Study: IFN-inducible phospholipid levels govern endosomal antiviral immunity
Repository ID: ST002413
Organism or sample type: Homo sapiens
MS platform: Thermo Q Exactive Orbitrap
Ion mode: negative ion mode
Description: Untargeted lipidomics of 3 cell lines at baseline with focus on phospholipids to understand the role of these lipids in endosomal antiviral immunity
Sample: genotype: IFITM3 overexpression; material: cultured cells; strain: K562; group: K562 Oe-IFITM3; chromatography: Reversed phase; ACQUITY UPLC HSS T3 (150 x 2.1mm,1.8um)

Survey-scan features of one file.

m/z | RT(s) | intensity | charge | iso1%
192.911 | 53 | 6.4e3 | - | -
338.068 | 55 | 3.2e4 | - | -
633.130 | 55 | 3.2e4 | 1 | 22
165.019 | 55 | 3.0e4 | - | -
333.030 | 55 | 2.4e4 | 2 | 30
336.052 | 55 | 1.9e4 | - | -
558.067 | 55 | 1.6e4 | - | -
334.028 | 55 | 1.3e4 | - | -
161.913 | 55 | 1.2e4 | - | -
240.909 | 55 | 1.2e4 | - | -
201.859 | 55 | 5.9e3 | - | -
226.000 | 56 | 2.4e4 | - | -
671.061 | 56 | 6.0e3 | - | -
482.104 | 57 | 2.6e4 | - | -
210.029 | 57 | 2.5e4 | - | -
175.025 | 59 | 2.8e4 | - | -
386.035 | 59 | 2.4e4 | - | -
241.012 | 59 | 2.0e4 | - | -
273.039 | 60 | 3.2e4 | - | -
161.045 | 60 | 3.0e4 | - | -
220.109 | 60 | 2.7e4 | - | -
189.040 | 60 | 2.5e4 | - | -
166.098 | 60 | 2.3e4 | - | -
170.045 | 60 | 2.0e4 | - | -
182.093 | 60 | 1.9e4 | - | -
203.093 | 60 | 1.9e4 | - | -
206.094 | 60 | 1.7e4 | - | -
232.966 | 75 | 2.7e4 | - | -
162.067 | 75 | 1.7e4 | - | -
611.148 | 77 | 2.2e4 | - | -
276.942 | 77 | 1.7e4 | - | -
155.082 | 77 | 1.6e4 | - | -
426.024 | 77 | 1.3e4 | - | -
162.893 | 78 | 2.9e4 | - | -
160.892 | 78 | 2.0e4 | - | -
159.894 | 78 | 2.0e4 | - | -
156.894 | 78 | 1.9e4 | - | -
338.990 | 78 | 1.8e4 | - | -
165.067 | 78 | 1.8e4 | - | -
179.082 | 78 | 1.3e4 | - | -
158.893 | 78 | 1.3e4 | - | -
164.895 | 78 | 1.2e4 | - | -
157.098 | 78 | 1.1e4 | - | -
262.926 | 78 | 9.7e3 | - | -
183.077 | 78 | 9.4e3 | - | -
186.114 | 78 | 8.6e3 | - | -
193.098 | 78 | 8.5e3 | - | -
172.098 | 78 | 8.2e3 | - | -
305.070 | 78 | 7.8e3 | - | -
225.125 | 78 | 7.3e3 | - | -
302.964 | 78 | 7.1e3 | - | -
184.098 | 78 | 6.8e3 | - | -
171.077 | 78 | 6.7e3 | - | -
202.109 | 78 | 6.5e3 | - | -
170.082 | 78 | 6.2e3 | - | -
231.136 | 78 | 5.1e3 | - | -
229.145 | 79 | 2.1e4 | - | -
215.129 | 79 | 1.7e4 | - | -
161.894 | 79 | 1.1e4 | - | -
152.071 | 79 | 9.9e3 | - | -
185.082 | 79 | 9.8e3 | - | -
261.136 | 79 | 9.7e3 | - | -
168.066 | 79 | 9.5e3 | - | -
210.125 | 79 | 8.5e3 | - | -
152.082 | 79 | 8.5e3 | - | -
241.120 | 79 | 8.4e3 | - | -
204.904 | 79 | 7.9e3 | - | -
158.082 | 79 | 7.7e3 | - | -
247.121 | 79 | 6.3e3 | - | -
243.136 | 79 | 5.9e3 | - | -
171.114 | 79 | 5.8e3 | - | -
198.114 | 79 | 5.4e3 | - | -
213.114 | 79 | 5.3e3 | - | -
209.093 | 79 | 5.1e3 | - | -
153.055 | 79 | 4.3e3 | - | -
178.988 | 81 | 1.9e4 | - | -
150.056 | 81 | 7.0e3 | - | -
158.090 | 81 | 6.3e3 | - | -
153.092 | 81 | 4.5e3 | - | -
208.109 | 82 | 1.0e4 | - | -
253.146 | 82 | 5.3e3 | - | -
255.136 | 82 | 1.2e4 | - | -
316.979 | 82 | 9.2e3 | - | -
161.935 | 82 | 6.4e3 | - | -
262.157 | 82 | 4.3e3 | - | -
174.002 | 83 | 5.1e3 | - | -
193.087 | 83 | 4.0e3 | - | -
221.082 | 84 | 1.6e4 | - | -
191.094 | 84 | 9.3e3 | - | -
195.103 | 84 | 3.8e3 | - | -
159.939 | 85 | 1.4e4 | - | -
154.947 | 86 | 4.5e3 | - | -
187.134 | 86 | 1.4e4 | - | -
202.904 | 86 | 4.7e3 | - | -
244.986 | 86 | 4.2e3 | - | -
293.250 | 86 | 4.1e3 | - | -
1365.978 | 86 | 3.9e3 | - | -
275.153 | 87 | 4.9e3 | - | -
255.220 | 87 | 5.8e3 | - | -
244.121 | 87 | 4.0e3 | - | -
